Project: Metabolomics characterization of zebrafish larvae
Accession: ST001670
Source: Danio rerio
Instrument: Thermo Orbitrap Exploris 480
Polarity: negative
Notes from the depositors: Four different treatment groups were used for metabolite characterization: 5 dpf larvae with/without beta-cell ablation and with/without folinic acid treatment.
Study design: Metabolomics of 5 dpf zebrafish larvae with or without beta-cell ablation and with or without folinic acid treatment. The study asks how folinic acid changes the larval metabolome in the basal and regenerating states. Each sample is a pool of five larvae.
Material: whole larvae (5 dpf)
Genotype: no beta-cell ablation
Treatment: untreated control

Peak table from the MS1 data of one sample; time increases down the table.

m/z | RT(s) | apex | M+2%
106.041 | 551 | 2.1e5 | -
506.852 | 551 | 1.5e5 | -
95.025 | 551 | 1.3e5 | -
604.829 | 551 | 9.6e4 | -
80.002 | 551 | 7.5e4 | -
203.075 | 551 | 6.7e4 | -
408.911 | 552 | 5.6e5 | 35
634.860 | 552 | 5.6e5 | -
143.978 | 552 | 5.3e5 | -
310.934 | 552 | 5.2e5 | -
237.953 | 552 | 5.1e5 | -
520.868 | 552 | 5.1e5 | -
842.829 | 552 | 4.1e5 | 53
454.918 | 552 | 4.0e5 | -
434.948 | 552 | 3.9e5 | 26
419.891 | 552 | 3.3e5 | -
356.940 | 552 | 3.2e5 | -
552.897 | 552 | 2.9e5 | -
120.032 | 552 | 2.8e5 | -
122.960 | 552 | 2.8e5 | -
686.811 | 552 | 2.5e5 | 37
506.888 | 552 | 2.4e5 | -
532.925 | 552 | 2.2e5 | -
633.862 | 552 | 2.2e5 | -
828.814 | 552 | 2.1e5 | -
650.875 | 552 | 2.0e5 | -
533.882 | 552 | 1.9e5 | -
408.875 | 552 | 1.9e5 | -
394.896 | 552 | 1.8e5 | -
830.813 | 552 | 1.8e5 | -
440.902 | 552 | 1.7e5 | -
727.838 | 552 | 1.7e5 | -
649.879 | 552 | 1.6e5 | -
339.923 | 552 | 1.6e5 | -
784.788 | 552 | 1.6e5 | -
716.821 | 552 | 1.5e5 | 53
517.868 | 552 | 1.4e5 | -
748.850 | 552 | 1.4e5 | -
630.902 | 552 | 1.4e5 | -
452.902 | 552 | 1.3e5 | -
538.880 | 552 | 1.3e5 | -
508.887 | 552 | 1.2e5 | -
330.880 | 552 | 1.2e5 | -
492.873 | 552 | 1.2e5 | -
537.883 | 552 | 1.2e5 | -
142.968 | 552 | 1.2e5 | -
428.857 | 552 | 1.2e5 | -
342.925 | 552 | 1.1e5 | -
604.866 | 552 | 1.1e5 | -
672.795 | 552 | 1.1e5 | -
615.845 | 552 | 1.1e5 | -
588.834 | 552 | 1.1e5 | -
439.908 | 552 | 1.0e5 | -
396.971 | 552 | 1.0e5 | -
770.773 | 552 | 1.0e5 | -
312.933 | 552 | 9.8e4 | -
158.970 | 552 | 9.5e4 | -
518.909 | 552 | 9.2e4 | -
632.897 | 552 | 8.8e4 | -
421.889 | 552 | 8.8e4 | -
241.948 | 552 | 8.4e4 | -
239.951 | 552 | 8.0e4 | -
258.964 | 552 | 7.6e4 | -
772.770 | 552 | 7.6e4 | -
619.845 | 552 | 7.6e4 | -
519.866 | 552 | 7.4e4 | -
534.924 | 552 | 7.0e4 | -
145.969 | 552 | 6.9e4 | -
127.958 | 552 | 6.6e4 | -
396.894 | 552 | 6.6e4 | -
729.836 | 552 | 6.5e4 | -
526.833 | 552 | 6.4e4 | -
353.934 | 552 | 6.4e4 | -
298.994 | 552 | 6.3e4 | -
813.798 | 552 | 6.3e4 | -
606.862 | 552 | 6.0e4 | -
532.887 | 552 | 6.0e4 | -
713.822 | 552 | 5.9e4 | -
485.068 | 552 | 5.9e4 | -
88.237 | 552 | 5.6e4 | -
494.948 | 552 | 5.6e4 | -
414.841 | 552 | 5.5e4 | -
786.786 | 553 | 8.1e4 | -
882.765 | 553 | 7.7e4 | -
318.914 | 553 | 6.9e4 | -
616.886 | 553 | 6.1e4 | -
728.879 | 553 | 5.1e4 | -
146.035 | 554 | 6.6e4 | -
574.818 | 555 | 8.6e4 | -
114.980 | 555 | 8.8e4 | -
390.900 | 557 | 5.3e4 | -
296.919 | 557 | 1.1e5 | -
124.002 | 560 | 2.2e5 | -
194.947 | 560 | 1.8e5 | -
93.021 | 560 | 1.4e5 | -
201.017 | 561 | 4.3e5 | -
154.062 | 561 | 4.2e5 | -
294.903 | 561 | 6.0e4 | -
112.986 | 562 | 2.4e5 | -
420.932 | 562 | 1.8e5 | -
109.986 | 562 | 1.7e5 | -
75.009 | 562 | 1.4e5 | -
392.937 | 562 | 8.3e4 | -
127.996 | 563 | 1.4e5 | -
406.917 | 563 | 8.1e4 | -
322.955 | 564 | 4.8e5 | 16
516.951 | 564 | 1.2e5 | -
308.940 | 564 | 1.1e5 | -
294.960 | 564 | 9.5e4 | -
502.935 | 564 | 8.0e4 | -
210.963 | 564 | 7.4e4 | -
280.945 | 564 | 5.9e4 | -
362.948 | 564 | 5.3e4 | -
404.959 | 564 | 2.8e5 | -
390.943 | 564 | 9.6e4 | -
376.964 | 564 | 8.1e4 | -
420.972 | 565 | 7.6e4 | -
472.946 | 565 | 5.1e4 | -
83.025 | 566 | 2.6e5 | -
113.981 | 567 | 2.7e5 | -
486.961 | 567 | 2.1e5 | -
93.009 | 567 | 2.0e5 | -
103.015 | 567 | 1.8e5 | -
390.983 | 567 | 1.1e5 | -
106.041 | 567 | 1.0e5 | -
458.967 | 567 | 9.4e4 | -
702.981 | 567 | 6.6e4 | -
442.956 | 567 | 5.4e4 | -
206.005 | 568 | 5.5e5 | -
99.007 | 568 | 4.7e5 | -
418.974 | 568 | 4.3e5 | -
224.978 | 568 | 3.9e5 | -
500.977 | 568 | 2.6e5 | 17
265.075 | 568 | 2.2e5 | -
582.980 | 568 | 2.1e5 | -
210.000 | 568 | 1.8e5 | -
344.979 | 568 | 1.7e5 | -
303.982 | 568 | 1.5e5 | -
166.994 | 568 | 1.2e5 | -
650.968 | 568 | 1.0e5 | -
385.985 | 568 | 9.6e4 | -
508.986 | 568 | 9.4e4 | -
346.974 | 568 | 8.9e4 | -
264.971 | 568 | 7.7e4 | -
658.954 | 568 | 6.0e4 | -
656.996 | 568 | 5.8e4 | -
360.953 | 568 | 5.8e4 | -
150.067 | 568 | 5.7e4 | -
277.987 | 568 | 5.6e4 | -
203.075 | 568 | 5.5e4 | -
251.059 | 568 | 5.4e4 | -
194.989 | 568 | 4.9e5 | -
263.013 | 568 | 4.8e5 | -
181.009 | 568 | 4.5e5 | -
288.008 | 568 | 3.8e5 | -
106.986 | 568 | 2.9e5 | -
178.973 | 568 | 2.6e5 | -
88.004 | 568 | 1.8e5 | -
262.976 | 568 | 1.5e5 | -
746.986 | 568 | 9.1e4 | -
355.995 | 568 | 7.1e4 | -
298.932 | 568 | 7.0e4 | -
191.989 | 568 | 6.4e4 | -
467.988 | 568 | 6.0e4 | -
380.935 | 568 | 5.7e4 | -
426.962 | 568 | 5.5e4 | -
396.971 | 568 | 5.4e4 | -
552.990 | 569 | 5.6e5 | 12
440.998 | 569 | 5.0e5 | 32
619.019 | 569 | 4.8e5 | -
345.016 | 569 | 4.6e5 | -
649.009 | 569 | 4.0e5 | -
634.993 | 569 | 3.6e5 | -
523.001 | 569 | 3.4e5 | 25
374.969 | 569 | 3.1e5 | -
370.011 | 569 | 2.8e5 | -
456.972 | 569 | 2.4e5 | -
427.018 | 569 | 2.4e5 | -
605.004 | 569 | 2.2e5 | -
292.966 | 569 | 2.2e5 | -
538.975 | 569 | 2.1e5 | -
331.000 | 569 | 2.0e5 | -
282.958 | 569 | 2.0e5 | -
701.023 | 569 | 2.0e5 | -
715.038 | 569 | 2.0e5 | -
349.049 | 569 | 1.9e5 | -
248.997 | 569 | 1.9e5 | -
267.046 | 569 | 1.8e5 | -
260.976 | 569 | 1.7e5 | -
431.052 | 569 | 1.7e5 | -
413.003 | 569 | 1.7e5 | -
731.012 | 569 | 1.6e5 | -
716.996 | 569 | 1.5e5 | -
509.022 | 569 | 1.5e5 | -
292.002 | 569 | 1.5e5 | -
620.978 | 569 | 1.5e5 | -
364.961 | 569 | 1.4e5 | -
568.964 | 569 | 1.4e5 | -
492.991 | 569 | 1.3e5 | -
452.014 | 569 | 1.2e5 | -
273.992 | 569 | 1.2e5 | -
664.983 | 569 | 1.2e5 | -
236.065 | 569 | 1.2e5 | -
574.993 | 569 | 1.2e5 | -
410.987 | 569 | 1.1e5 | -
164.957 | 569 | 1.1e5 | -
590.966 | 569 | 1.1e5 | -
426.982 | 569 | 1.1e5 | -
495.006 | 569 | 1.1e5 | -
478.975 | 569 | 9.1e4 | -
508.964 | 569 | 8.9e4 | -
783.024 | 569 | 8.5e4 | -
576.951 | 569 | 8.0e4 | -
417.037 | 569 | 8.0e4 | -
428.977 | 569 | 7.9e4 | -
687.006 | 569 | 7.5e4 | -
724.984 | 569 | 7.5e4 | -
268.942 | 569 | 7.4e4 | -
350.945 | 569 | 7.1e4 | -
732.971 | 569 | 6.7e4 | -
513.055 | 569 | 6.6e4 | -
642.981 | 569 | 6.2e4 | -
560.978 | 569 | 6.0e4 | -
740.958 | 569 | 5.8e4 | -
813.015 | 569 | 5.5e4 | -
371.969 | 569 | 5.3e4 | -
299.006 | 570 | 6.8e4 | -
110.981 | 570 | 1.0e5 | -
141.027 | 570 | 8.0e4 | -
202.066 | 571 | 5.7e4 | -
86.025 | 571 | 5.5e4 | -
106.986 | 572 | 2.4e5 | -
106.041 | 572 | 1.8e5 | -
112.052 | 572 | 1.5e5 | -
95.025 | 572 | 1.3e5 | -
109.041 | 572 | 1.1e5 | -
92.025 | 572 | 6.8e4 | -
253.031 | 572 | 6.3e4 | -
111.020 | 572 | 6.1e4 | -
127.007 | 572 | 5.8e4 | -
84.009 | 572 | 5.6e4 | -
119.035 | 573 | 3.6e5 | -
99.006 | 573 | 3.6e5 | -
168.028 | 573 | 1.1e5 | -
335.034 | 573 | 8.8e4 | -
84.991 | 573 | 7.5e4 | -
202.091 | 573 | 6.3e4 | -
186.046 | 573 | 5.6e4 | -
221.031 | 573 | 1.7e5 | -
229.069 | 574 | 5.2e4 | -
171.027 | 575 | 3.0e5 | -
165.022 | 575 | 7.8e4 | -
129.006 | 575 | 7.3e4 | -
119.017 | 575 | 6.9e4 | -
85.004 | 577 | 4.6e5 | -
134.047 | 577 | 1.7e5 | -
202.090 | 577 | 5.6e4 | -
126.965 | 578 | 3.4e5 | -
119.035 | 580 | 2.7e5 | -
112.986 | 582 | 3.7e5 | -
83.025 | 584 | 1.7e5 | -
85.004 | 586 | 5.1e5 | -
116.929 | 588 | 2.4e5 | -
83.025 | 589 | 2.0e5 | -
156.998 | 589 | 6.5e4 | -
94.981 | 589 | 1.1e5 | -
96.970 | 591 | 4.9e5 | -
120.032 | 591 | 1.6e5 | -
202.090 | 591 | 5.1e4 | -
75.009 | 592 | 1.2e5 | -
120.032 | 595 | 1.7e5 | -
103.015 | 595 | 1.3e5 | -
96.970 | 598 | 5.6e5 | -
116.929 | 598 | 2.8e5 | -
83.025 | 598 | 2.0e5 | -
85.004 | 602 | 4.8e5 | -
120.032 | 602 | 1.6e5 | -
93.009 | 602 | 1.5e5 | -
75.009 | 602 | 1.2e5 | -
119.035 | 604 | 2.6e5 | -
83.025 | 604 | 2.6e5 | -
112.986 | 604 | 2.2e5 | -
109.041 | 604 | 7.4e4 | -
120.032 | 605 | 1.5e5 | -
116.929 | 605 | 4.0e5 | -
121.030 | 606 | 2.1e5 | -
85.004 | 610 | 3.9e5 | -
116.929 | 610 | 3.5e5 | -
112.986 | 610 | 2.2e5 | -
93.009 | 610 | 1.3e5 | -
96.970 | 611 | 4.2e5 | -
96.970 | 614 | 3.8e5 | -
88.004 | 614 | 1.3e5 | -
85.004 | 616 | 4.8e5 | -
120.032 | 617 | 1.5e5 | -
119.035 | 618 | 2.3e5 | -
96.970 | 619 | 4.4e5 | -
116.929 | 619 | 4.3e5 | -
83.025 | 620 | 2.0e5 | -
75.009 | 620 | 1.3e5 | -
88.004 | 620 | 1.2e5 | -
98.025 | 620 | 1.2e5 | -
120.032 | 621 | 1.9e5 | -
106.041 | 621 | 1.1e5 | -
202.089 | 621 | 6.4e4 | -
202.091 | 622 | 5.6e4 | -
116.929 | 625 | 4.8e5 | -
119.035 | 627 | 2.3e5 | -
83.025 | 629 | 1.5e5 | -
112.986 | 629 | 1.8e5 | -
93.009 | 630 | 1.2e5 | -
75.009 | 633 | 1.3e5 | -
103.015 | 635 | 1.3e5 | -
112.052 | 636 | 1.2e5 | -
99.006 | 636 | 1.0e5 | -
171.030 | 636 | 5.5e4 | -
124.002 | 636 | 3.2e5 | -
154.947 | 636 | 1.9e5 | -
174.947 | 636 | 1.8e5 | -
314.930 | 636 | 1.7e5 | -
134.047 | 636 | 1.3e5 | -
271.999 | 636 | 9.1e4 | -
96.976 | 636 | 7.3e4 | -
158.989 | 636 | 6.9e4 | -
99.009 | 637 | 7.3e4 | -
94.981 | 638 | 3.0e5 | -
152.109 | 638 | 1.7e5 | -
227.101 | 638 | 1.1e5 | -
235.116 | 638 | 1.1e5 | -
256.961 | 638 | 6.8e4 | -
213.086 | 638 | 6.4e4 | -
319.064 | 638 | 5.4e4 | -
119.035 | 638 | 5.7e5 | -
131.083 | 638 | 1.5e5 | -
137.028 | 638 | 1.2e5 | -
221.031 | 638 | 8.6e4 | -
136.991 | 638 | 5.8e4 | -
426.022 | 638 | 5.7e4 | -
121.030 | 639 | 3.1e5 | -
196.054 | 641 | 6.7e4 | -
179.038 | 641 | 3.3e5 | -
89.024 | 642 | 1.6e5 | -
252.988 | 642 | 1.2e5 | -
218.964 | 642 | 1.2e5 | -
151.040 | 642 | 7.4e4 | -
196.994 | 643 | 4.4e5 | -
265.075 | 643 | 2.3e5 | -
204.059 | 643 | 1.4e5 | -
197.994 | 643 | 5.2e4 | -
112.986 | 643 | 4.5e5 | -
166.984 | 643 | 2.0e5 | -
505.988 | 643 | 1.3e5 | -
119.035 | 644 | 5.0e5 | -
270.003 | 644 | 2.2e5 | -
173.958 | 644 | 1.8e5 | -
187.120 | 644 | 1.3e5 | -
251.059 | 644 | 7.1e4 | -
165.040 | 644 | 6.8e4 | -
133.014 | 645 | 4.7e5 | -
232.979 | 645 | 3.5e5 | -
174.954 | 645 | 1.3e5 | -
243.062 | 645 | 1.2e5 | -
78.959 | 645 | 7.1e4 | -
345.009 | 645 | 6.2e4 | -
323.146 | 645 | 5.1e4 | -
98.972 | 646 | 9.9e4 | -
202.090 | 646 | 5.6e4 | -
117.019 | 646 | 5.1e4 | -
129.056 | 647 | 8.5e4 | -
163.025 | 647 | 5.4e4 | -
119.017 | 648 | 1.4e5 | -
183.113 | 648 | 2.1e5 | -
165.023 | 648 | 7.5e4 | -
121.029 | 649 | 3.8e5 | -
227.005 | 649 | 1.3e5 | -
174.108 | 649 | 8.1e4 | -
232.925 | 650 | 2.5e5 | -
179.056 | 650 | 1.0e5 | -
255.107 | 650 | 7.9e4 | -
191.020 | 650 | 3.1e5 | -
104.043 | 651 | 1.9e5 | -
156.001 | 651 | 1.2e5 | -
75.009 | 651 | 9.5e4 | -
171.066 | 651 | 5.9e4 | -
123.902 | 652 | 7.3e4 | -
241.083 | 652 | 6.4e4 | -
140.986 | 653 | 3.5e5 | -
133.014 | 653 | 4.1e5 | -
84.991 | 653 | 5.7e4 | -
126.965 | 654 | 4.0e5 | -
120.032 | 654 | 2.5e5 | -
156.997 | 654 | 1.6e5 | -
250.982 | 654 | 1.1e5 | -
202.091 | 654 | 5.9e4 | -
115.040 | 657 | 1.4e5 | -
112.986 | 658 | 4.3e5 | -
202.066 | 658 | 6.3e4 | -
233.924 | 658 | 5.6e4 | -
120.032 | 661 | 2.6e5 | -
91.004 | 661 | 1.2e5 | -
